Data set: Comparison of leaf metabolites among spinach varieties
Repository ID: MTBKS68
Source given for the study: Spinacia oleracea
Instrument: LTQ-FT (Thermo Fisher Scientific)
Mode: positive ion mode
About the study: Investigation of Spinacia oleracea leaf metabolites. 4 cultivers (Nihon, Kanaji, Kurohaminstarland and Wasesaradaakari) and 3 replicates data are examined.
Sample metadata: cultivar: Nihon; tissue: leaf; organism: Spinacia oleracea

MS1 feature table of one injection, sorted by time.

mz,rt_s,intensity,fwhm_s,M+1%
812.419,942,6.7e3,38,-
726.360,942,4.4e3,10,-
142.097,945,1.8e4,37,-
224.185,947,1.5e4,33,-
143.118,947,9.9e3,52,-
610.261,947,5.2e3,15,-
818.912,949,6.8e3,17,-
380.036,949,3.7e3,27,-
536.197,951,2.1e4,18,-
376.029,951,2.0e4,85,-
235.183,951,9.1e3,16,-
540.612,953,3.5e4,138,-
553.261,953,9.5e3,39,-
188.019,953,8.2e3,27,-
256.175,955,3.0e4,8,-
377.041,956,3.9e4,20,-
198.185,956,1.4e4,37,-
376.042,959,1.9e4,27,-
609.263,959,1.3e4,31,-
609.299,959,8.6e3,45,-
392.148,961,1.0e4,16,-
188.019,961,6.7e3,21,-
239.212,963,4.9e3,34,-
405.459,963,3.4e3,15,-
951.260,965,2.4e4,10,-
142.097,965,1.5e4,19,-
698.250,965,1.4e4,13,-
474.218,967,1.9e4,12,-
1102.697,967,1.7e4,72,-
810.447,967,4.3e3,48,-
143.118,969,1.2e4,31,-
342.176,971,3.3e4,11,-
786.163,971,2.8e4,10,-
325.149,971,1.3e4,15,-
1118.721,974,3.5e4,138,-
460.090,974,3.0e4,21,-
818.412,974,8.8e3,56,-
1120.727,976,1.3e4,23,-
207.159,976,1.1e4,31,-
188.019,976,7.0e3,47,-
469.353,978,1.9e4,102,-
810.399,978,1.8e4,82,-
413.141,979,2.4e4,14,-
470.357,979,1.1e4,23,-
336.816,981,2.2e4,11,-
142.097,981,1.7e4,20,-
609.262,981,1.4e4,58,-
346.495,983,4.4e4,12,-
518.737,983,2.4e4,12,-
552.264,983,1.9e4,11,-
664.247,983,1.5e4,15,-
394.321,983,1.2e4,28,-
811.435,983,6.7e3,21,-
198.185,985,1.5e4,47,-
541.280,985,1.3e4,21,-
235.183,985,1.1e4,16,-
607.264,985,8.8e3,60,-
386.202,988,4.2e4,9,-
377.041,988,3.9e4,20,-
189.018,988,6.6e3,31,-
385.185,990,4.0e4,11,-
376.043,990,1.3e4,9,-
539.619,990,9.5e3,16,-
224.185,992,1.6e4,62,-
249.206,992,1.5e4,57,-
307.168,992,1.4e4,8,-
143.118,992,1.0e4,30,-
1123.678,994,9.1e3,15,-
540.946,996,2.9e4,70,-
394.328,996,7.6e3,17,-
266.232,998,4.6e4,37,18
819.218,1001,3.8e4,9,-
142.098,1001,1.6e4,17,-
294.264,1001,1.1e4,41,-
732.270,1003,1.6e4,13,-
324.207,1005,1.2e4,11,-
143.117,1005,9.8e3,14,-
266.230,1005,8.2e3,64,-
380.023,1005,6.0e3,22,-
710.191,1007,2.3e4,15,-
195.087,1007,7.8e3,16,-
142.097,1009,1.9e4,26,-
308.140,1011,3.9e4,8,-
236.183,1011,2.5e4,10,-
409.185,1012,4.6e4,6,-
811.277,1015,1.5e4,13,-
205.116,1015,6.0e3,10,-
102.548,1017,1.2e4,11,-
605.281,1018,3.9e4,9,-
102.549,1018,1.8e4,8,-
376.029,1018,1.8e4,162,-
1495.710,1018,1.7e4,47,-
810.899,1020,1.5e4,26,-
300.201,1022,3.2e4,10,-
406.134,1022,2.2e4,21,-
810.433,1025,9.2e3,9,-
142.097,1028,1.8e4,16,-
249.206,1028,1.7e4,41,-
304.641,1028,7.4e3,18,-
266.232,1030,3.6e4,6,-
551.179,1030,1.3e4,18,-
386.202,1032,1.7e4,11,-
533.150,1032,1.0e4,13,-
627.155,1034,2.7e4,8,-
376.042,1034,1.7e4,26,-
378.026,1034,1.5e4,553,-
473.201,1034,1.4e4,15,-
609.264,1036,1.4e4,80,-
812.417,1036,7.4e3,19,-
810.948,1036,5.2e3,36,-
1095.875,1038,5.2e4,9,-
1095.072,1038,5.1e4,9,57
469.353,1038,1.9e4,63,-
394.325,1038,8.4e3,13,-
612.208,1041,1.3e4,61,-
382.029,1041,9.3e3,73,-
188.019,1041,7.2e3,24,-
791.042,1043,3.2e4,8,124
142.097,1043,1.9e4,9,-
568.296,1043,1.8e4,8,-
810.879,1043,1.7e4,334,-
791.292,1045,5.0e4,8,73
786.249,1045,1.3e4,8,-
189.018,1045,5.7e3,18,-
266.232,1047,4.2e4,43,-
803.224,1047,2.4e4,6,-
1119.725,1047,1.8e4,61,-
645.249,1051,5.0e4,11,-
236.184,1051,2.7e4,9,-
811.401,1056,1.1e4,17,-
457.111,1058,2.8e4,11,-
1054.049,1060,3.0e4,13,-
541.280,1060,1.5e4,33,-
1054.383,1062,2.7e4,9,99
811.380,1062,8.2e3,25,-
188.019,1062,7.3e3,24,-
818.412,1064,7.2e3,21,-
440.148,1068,2.8e4,9,-
434.202,1068,1.5e4,11,-
294.264,1068,9.9e3,52,-
394.319,1068,8.6e3,40,-
818.271,1070,2.2e4,15,-
198.185,1070,1.4e4,25,-
376.045,1070,4.4e3,9,-
536.197,1072,1.9e4,11,-
236.184,1074,2.8e4,21,-
607.202,1076,2.8e4,19,-
804.292,1076,2.3e4,13,-
249.206,1076,1.8e4,18,-
609.264,1076,1.7e4,34,-
344.228,1076,1.6e4,8,-
170.415,1077,2.4e4,7,-
143.118,1077,1.5e4,8,-
266.232,1079,4.3e4,28,-
408.180,1079,3.2e4,9,-
608.204,1081,1.4e4,9,-
381.035,1081,1.3e4,76,-
236.184,1083,2.6e4,21,-
810.900,1083,1.7e4,22,-
637.224,1086,5.2e4,9,-
878.053,1086,3.9e4,8,-
142.097,1086,3.3e4,26,-
377.041,1088,3.9e4,72,-
637.624,1088,3.9e4,8,-
1157.686,1088,3.6e4,8,-
524.344,1088,3.2e4,8,-
524.518,1088,2.6e4,11,-
195.088,1088,1.4e4,34,-
796.029,1090,4.6e4,9,134
1048.776,1090,4.2e4,11,155
637.024,1090,4.2e4,11,-
1495.712,1090,3.5e4,20,-
269.811,1090,2.5e4,18,-
611.288,1090,2.3e4,24,-
406.164,1092,4.2e4,20,-
249.206,1095,1.9e4,17,-
471.186,1099,1.8e4,9,-
379.038,1101,2.8e4,125,-
506.223,1101,2.5e4,9,-
224.185,1101,1.6e4,22,-
266.232,1103,4.3e4,27,-
1029.654,1103,2.9e4,5,-
1102.699,1103,1.5e4,14,-
540.612,1105,3.3e4,38,79
469.353,1106,1.9e4,20,-
341.163,1106,1.4e4,10,-
609.299,1106,6.6e3,18,-
1139.647,1106,6.5e3,9,-
951.261,1109,5.0e4,10,-
1118.722,1109,2.7e4,25,65
810.399,1109,1.7e4,16,-
810.880,1109,1.5e4,57,-
198.185,1113,1.2e4,38,-
1000.701,1115,3.2e4,8,-
609.263,1115,1.6e4,30,-
803.225,1117,4.1e4,6,-
142.097,1117,3.1e4,25,-
634.424,1119,4.7e4,7,-
539.620,1119,2.9e4,16,-
215.849,1119,2.9e4,13,-
1127.238,1119,2.5e4,7,-
359.751,1119,2.5e4,10,-
269.813,1119,2.3e4,15,-
359.743,1119,1.9e4,12,-
394.308,1119,1.8e4,15,-
1178.440,1121,4.8e4,9,-
143.118,1121,1.1e4,21,-
378.030,1124,1.4e4,29,-
811.919,1126,2.6e4,67,-
469.353,1126,1.7e4,21,-
378.026,1126,1.2e4,55,-
376.032,1126,1.1e4,21,-
458.165,1128,3.7e4,8,-
563.233,1128,3.0e4,8,-
381.035,1128,1.5e4,28,-
224.185,1130,1.6e4,11,-
810.399,1130,1.4e4,14,-
391.284,1130,1.2e4,27,-
266.232,1132,4.5e4,24,-
556.238,1132,3.3e4,11,-
1048.718,1134,2.0e4,12,-
195.088,1134,7.9e3,11,-
1007.045,1136,3.4e4,11,114
995.267,1136,3.3e4,8,-
609.217,1136,1.3e4,8,-
609.299,1136,8.2e3,12,-
380.032,1138,5.2e4,11,24
610.210,1138,1.0e4,50,-
536.197,1140,4.3e4,11,-
357.117,1140,2.5e4,7,-
224.186,1140,1.4e4,13,-
143.118,1140,9.3e3,23,-
469.191,1143,4.3e4,11,-
377.041,1143,3.7e4,37,-
486.218,1143,3.7e4,9,-
376.042,1143,2.1e4,15,-
249.206,1143,2.1e4,37,-
235.183,1143,1.3e4,17,-
198.185,1145,1.4e4,52,-
142.097,1147,3.6e4,35,-
263.062,1147,1.6e4,8,-
394.582,1149,1.6e4,8,-
394.322,1151,2.0e4,21,-
810.936,1151,8.9e3,28,-
1495.718,1156,2.5e4,37,-
609.264,1156,2.4e4,49,-
195.065,1160,2.0e4,8,-
266.232,1162,3.9e4,15,-
357.118,1164,4.1e4,10,-
236.092,1164,3.2e4,11,-
376.091,1164,2.2e4,7,-
239.062,1164,1.5e4,10,-
610.211,1164,1.2e4,112,-
381.035,1164,1.2e4,20,-
554.147,1166,2.9e4,14,-
259.575,1166,1.9e4,14,-
374.139,1166,1.4e4,13,-
376.030,1169,1.8e4,53,-
378.027,1169,1.2e4,16,-
266.232,1172,4.7e4,9,-
1118.723,1174,3.3e4,40,69
641.218,1174,3.1e4,8,-
142.097,1174,2.4e4,13,-
706.545,1174,2.2e4,11,-
446.165,1174,1.8e4,10,-
411.129,1176,2.0e4,10,-
563.219,1178,4.3e4,11,-
706.635,1178,2.2e4,15,-
469.354,1178,1.8e4,40,-
224.185,1178,1.8e4,11,-
777.098,1178,1.6e4,13,-
307.121,1178,1.2e4,44,-
142.097,1180,3.0e4,21,-
281.617,1180,2.2e4,11,-
776.998,1180,1.7e4,17,52
777.196,1180,1.4e4,15,-
580.245,1180,1.2e4,11,-
266.227,1180,4.9e3,15,-
519.244,1185,2.9e4,9,-
982.364,1185,2.6e4,13,120
906.363,1187,1.2e4,6,-
810.434,1187,1.1e4,38,-
521.259,1189,3.0e4,6,-
378.042,1189,9.9e3,31,-
324.207,1189,9.5e3,32,-
207.159,1189,5.3e3,31,-
371.206,1191,4.8e4,9,-
391.284,1191,1.2e4,102,-
263.102,1191,1.1e4,23,-
714.171,1196,1.8e4,16,-
378.043,1196,6.8e3,35,-
714.471,1198,2.1e4,7,-
249.206,1198,1.9e4,24,-
1103.706,1198,8.4e3,23,-
589.192,1200,3.2e4,8,-
649.521,1200,1.6e4,11,-
188.019,1200,1.1e4,22,-
401.621,1202,5.0e4,8,-
142.097,1202,3.2e4,18,-
402.104,1202,2.8e4,8,-
611.275,1202,2.8e4,8,-
536.271,1202,2.6e4,13,-
402.108,1202,2.4e4,8,-
1141.326,1202,1.5e4,14,-
143.118,1202,1.3e4,22,-
402.115,1204,4.6e4,8,-
789.208,1206,6.7e3,10,-
328.579,1209,4.5e4,8,-
219.058,1209,2.4e4,8,-
219.055,1209,1.8e4,8,-
368.573,1211,4.3e4,8,-
657.123,1211,4.2e4,8,-
377.041,1211,4.0e4,75,-
537.208,1211,2.0e4,8,-
269.138,1213,2.9e4,13,-
195.088,1213,8.8e3,36,-
394.316,1217,9.9e3,24,-
387.201,1219,1.1e4,14,-
810.935,1219,9.2e3,41,-
536.270,1222,4.8e4,10,35
469.354,1222,1.6e4,25,-
670.291,1224,3.9e4,10,-
425.092,1224,3.9e4,12,-
833.235,1224,2.7e4,18,-
462.160,1224,2.5e4,12,-
324.207,1224,9.9e3,39,-
810.399,1226,1.2e4,24,-
668.250,1226,1.0e4,14,-
559.181,1226,9.9e3,18,-
467.158,1228,3.8e4,14,-
484.184,1228,3.2e4,14,-
423.213,1233,5.1e4,7,-
378.030,1233,1.3e4,31,-
519.244,1236,3.9e4,11,-
540.612,1236,3.2e4,33,105
536.270,1238,4.6e4,11,-
769.276,1238,3.8e4,9,-
142.097,1238,2.8e4,41,-
304.641,1238,6.5e3,35,-
610.270,1240,4.6e4,11,-
593.244,1240,4.5e4,11,-
236.184,1240,3.3e4,22,-
681.238,1242,1.3e4,12,-
1495.717,1244,2.0e4,43,-
382.029,1244,1.1e4,39,-
1273.309,1246,3.5e4,16,65
493.192,1246,2.6e4,10,-
671.363,1246,2.0e4,20,-
519.193,1246,6.4e3,20,-
376.042,1249,2.2e4,41,-
224.185,1249,1.9e4,39,-
379.038,1252,3.5e4,90,-
509.092,1252,3.3e4,10,-
656.218,1252,2.5e4,9,-
1303.319,1252,1.2e4,11,-
1120.726,1252,1.0e4,17,-
966.240,1254,5.1e4,9,-
425.092,1254,3.3e4,11,-
142.097,1254,2.2e4,20,-
612.208,1254,2.0e4,54,-
699.177,1256,2.0e4,9,-
143.118,1256,1.1e4,18,-
518.186,1258,3.0e4,9,-
394.314,1258,8.1e3,14,-
668.276,1260,4.6e4,12,-
467.625,1260,3.4e4,10,-
507.613,1260,3.3e4,10,-
142.097,1263,3.1e4,9,-
249.206,1263,1.9e4,55,-
788.215,1263,1.8e4,14,-
649.234,1265,3.5e4,14,-
202.090,1269,1.8e4,9,-
267.236,1269,5.7e3,24,-
1110.427,1272,4.5e4,17,-
1110.572,1272,3.2e4,13,-
810.433,1272,1.1e4,33,-
1110.857,1274,2.3e4,11,-
224.186,1274,1.9e4,23,-
198.185,1274,1.2e4,54,-
482.620,1277,4.7e4,9,-
236.184,1277,3.6e4,38,-
249.206,1277,2.1e4,9,-
1136.724,1281,4.6e4,7,155
983.690,1281,3.3e4,7,102
968.873,1281,2.3e4,7,121
336.086,1281,1.7e4,7,-
223.727,1281,1.7e4,7,-
671.127,1282,4.3e4,9,-
142.097,1282,3.5e4,37,-
671.068,1282,1.4e4,9,-
335.602,1282,1.3e4,7,-
1319.414,1284,4.4e4,7,-
376.083,1284,1.6e4,16,-
666.242,1286,2.3e4,8,-
970.408,1286,1.9e4,7,-
1495.717,1286,1.9e4,29,-
1029.098,1287,4.2e4,8,171
376.031,1287,1.7e4,36,-
143.118,1287,1.2e4,16,-
1029.599,1290,3.2e4,12,-
